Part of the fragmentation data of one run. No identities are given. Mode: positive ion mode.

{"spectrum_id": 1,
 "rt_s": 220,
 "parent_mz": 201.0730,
 "x": [96.988, 170.167, 178.977, 184.968, 188.991, 201.075],
 "rel_int": [600, 394, 147, 871, 435, 10000]}

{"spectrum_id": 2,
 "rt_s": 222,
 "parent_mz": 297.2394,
 "x": [193.122, 209.136, 227.140, 239.081, 248.938, 252.238, 253.089, 270.949, 295.316, 297.238],
 "rel_int": [2664, 1740, 3723, 1603, 1467, 2391, 2500, 1740, 2827, 10000]}

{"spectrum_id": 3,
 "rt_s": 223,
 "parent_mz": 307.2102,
 "x": [117.086, 152.993, 167.101, 171.014, 171.035, 203.919, 221.925, 239.116, 268.922, 307.212],
 "rel_int": [1901, 2025, 2128, 2893, 1757, 2438, 2067, 1859, 1984, 10000]}

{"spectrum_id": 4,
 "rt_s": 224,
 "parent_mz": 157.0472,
 "x": [97.066, 120.021, 120.985, 121.121, 157.047],
 "rel_int": [1333, 971, 704, 629, 10000]}

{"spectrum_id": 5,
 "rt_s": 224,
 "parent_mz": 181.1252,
 "x": [136.008, 143.993, 163.115, 181.127],
 "rel_int": [1250, 485, 10000, 3823]}

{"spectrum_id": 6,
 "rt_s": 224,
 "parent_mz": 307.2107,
 "x": [117.090, 153.003, 171.019, 203.050, 211.060, 225.002, 239.112, 265.059, 305.156, 307.213],
 "rel_int": [1301, 2939, 3406, 1228, 1301, 1536, 1593, 1053, 2485, 10000]}

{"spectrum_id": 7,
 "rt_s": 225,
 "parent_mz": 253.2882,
 "x": [119.004, 210.951, 213.107, 219.136, 219.218, 229.987, 232.931, 234.954, 235.052, 235.952],
 "rel_int": [1903, 2410, 2096, 3252, 2096, 1807, 2554, 10000, 1952, 3613]}

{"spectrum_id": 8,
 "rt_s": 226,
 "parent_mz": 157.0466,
 "x": [115.998, 119.958, 120.987, 134.066, 157.047],
 "rel_int": [1041, 967, 1407, 477, 10000]}

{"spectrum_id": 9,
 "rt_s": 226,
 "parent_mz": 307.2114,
 "x": [172.014, 189.044, 197.893, 213.034, 233.014, 239.110, 283.027, 283.084, 305.156, 307.210],
 "rel_int": [2084, 2195, 2444, 2500, 2944, 2250, 1973, 2444, 4028, 10000]}

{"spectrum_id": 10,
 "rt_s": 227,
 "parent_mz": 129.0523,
 "x": [116.526, 129.054],
 "rel_int": [853, 10000]}

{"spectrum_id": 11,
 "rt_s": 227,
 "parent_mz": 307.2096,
 "x": [137.010, 171.013, 223.120, 224.121, 236.871, 277.011, 280.909, 291.901, 305.155, 307.213],
 "rel_int": [3757, 6138, 2461, 3108, 2512, 2849, 2461, 2695, 4766, 10000]}

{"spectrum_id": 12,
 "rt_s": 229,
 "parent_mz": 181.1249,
 "x": [138.063, 145.099, 159.102, 159.966, 162.008, 162.126, 163.115, 164.107, 177.982, 181.126],
 "rel_int": [1508, 1533, 880, 1432, 1909, 1683, 10000, 1332, 2312, 8394]}

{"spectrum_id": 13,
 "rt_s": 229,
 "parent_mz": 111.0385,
 "x": [88.024, 97.031, 99.011, 100.031],
 "rel_int": [7056, 6504, 10000, 6812]}

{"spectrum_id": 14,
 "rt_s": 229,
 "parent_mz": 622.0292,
 "x": [91.034, 255.103, 351.989, 388.897, 389.847, 411.882, 498.808, 524.799, 575.540, 622.031],
 "rel_int": [1077, 1191, 1406, 1420, 1191, 1204, 1267, 1559, 1242, 10000]}

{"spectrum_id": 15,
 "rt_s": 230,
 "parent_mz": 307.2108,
 "x": [121.016, 155.018, 156.023, 171.013, 223.114, 239.108, 261.101, 266.163, 305.164, 307.211],
 "rel_int": [2556, 1965, 2482, 3809, 4028, 1647, 2310, 2040, 3342, 10000]}

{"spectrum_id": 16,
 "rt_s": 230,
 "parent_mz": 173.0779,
 "x": [130.034, 137.131, 155.000, 156.975, 173.077],
 "rel_int": [767, 685, 1077, 661, 10000]}

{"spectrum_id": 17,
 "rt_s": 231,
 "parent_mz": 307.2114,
 "x": [153.005, 156.954, 171.012, 176.118, 223.114, 268.979, 284.962, 291.114, 305.156, 307.213],
 "rel_int": [1573, 985, 4255, 1492, 2627, 1135, 1409, 1259, 2544, 10000]}

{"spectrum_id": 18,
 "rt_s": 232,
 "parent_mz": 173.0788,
 "x": [109.102, 117.041, 154.985, 173.077],
 "rel_int": [760, 1252, 986, 10000]}

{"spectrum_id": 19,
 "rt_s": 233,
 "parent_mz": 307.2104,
 "x": [166.029, 173.988, 223.115, 236.963, 239.112, 260.983, 289.279, 305.165, 305.250, 307.211],
 "rel_int": [807, 807, 1753, 741, 1885, 831, 815, 1226, 988, 10000]}

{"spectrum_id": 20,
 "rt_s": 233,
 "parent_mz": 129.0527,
 "x": [83.091, 85.039],
 "rel_int": [10000, 7168]}

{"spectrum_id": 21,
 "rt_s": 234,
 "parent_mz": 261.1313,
 "x": [124.005, 132.989, 188.973, 200.099, 200.121, 224.936, 234.073, 257.107, 259.152, 261.132],
 "rel_int": [495, 339, 280, 1013, 527, 275, 431, 280, 367, 10000]}

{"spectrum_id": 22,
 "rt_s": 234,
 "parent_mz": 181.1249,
 "x": [95.018, 103.057, 147.122, 163.116, 163.921, 164.119, 175.982, 178.080, 181.123],
 "rel_int": [1163, 921, 1648, 10000, 323, 2778, 1082, 1954, 5962]}

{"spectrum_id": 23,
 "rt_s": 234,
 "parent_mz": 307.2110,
 "x": [137.006, 153.003, 171.015, 172.019, 189.020, 224.062, 283.092, 298.062, 305.164, 307.215],
 "rel_int": [2095, 2598, 7710, 1956, 1927, 2654, 2598, 2822, 4692, 10000]}

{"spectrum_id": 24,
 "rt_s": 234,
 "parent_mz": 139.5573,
 "x": [84.960, 85.962, 102.970, 120.981, 122.058],
 "rel_int": [9233, 700, 6260, 10000, 1334]}

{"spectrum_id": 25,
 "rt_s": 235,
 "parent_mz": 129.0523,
 "x": [128.071, 129.051, 129.085],
 "rel_int": [737, 10000, 529]}

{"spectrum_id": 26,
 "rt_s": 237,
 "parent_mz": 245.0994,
 "x": [134.178, 211.040, 230.936, 245.101],
 "rel_int": [230, 992, 898, 10000]}

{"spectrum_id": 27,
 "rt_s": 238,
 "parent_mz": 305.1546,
 "x": [145.100, 230.929, 265.004, 269.165, 303.169, 305.159],
 "rel_int": [1761, 1826, 1848, 1652, 1000, 10000]}

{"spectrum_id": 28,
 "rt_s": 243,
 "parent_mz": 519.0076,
 "x": [89.059, 172.067, 252.076, 373.001, 426.062, 456.826, 489.483, 498.497, 507.497, 507.994],
 "rel_int": [7456, 4956, 4375, 4778, 5493, 5493, 5269, 10000, 6743, 5444]}

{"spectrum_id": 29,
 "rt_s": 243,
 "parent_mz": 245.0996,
 "x": [124.037, 179.143, 182.162, 200.948, 201.040, 203.029, 207.053, 229.054, 245.101],
 "rel_int": [469, 709, 1053, 1110, 881, 641, 1041, 995, 10000]}

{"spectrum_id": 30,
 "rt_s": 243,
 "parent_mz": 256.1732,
 "x": [133.082, 177.115, 182.158, 185.129, 219.076, 234.132, 236.937, 239.144, 239.244, 240.155],
 "rel_int": [2267, 2203, 1567, 1843, 1694, 2097, 2161, 10000, 2563, 1737]}

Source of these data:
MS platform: maXis
Run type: blank
Method: C18 reverse phase, ESI positive, maXis
Dataset: Shiseido skin samples
Tags: skin, beauty products
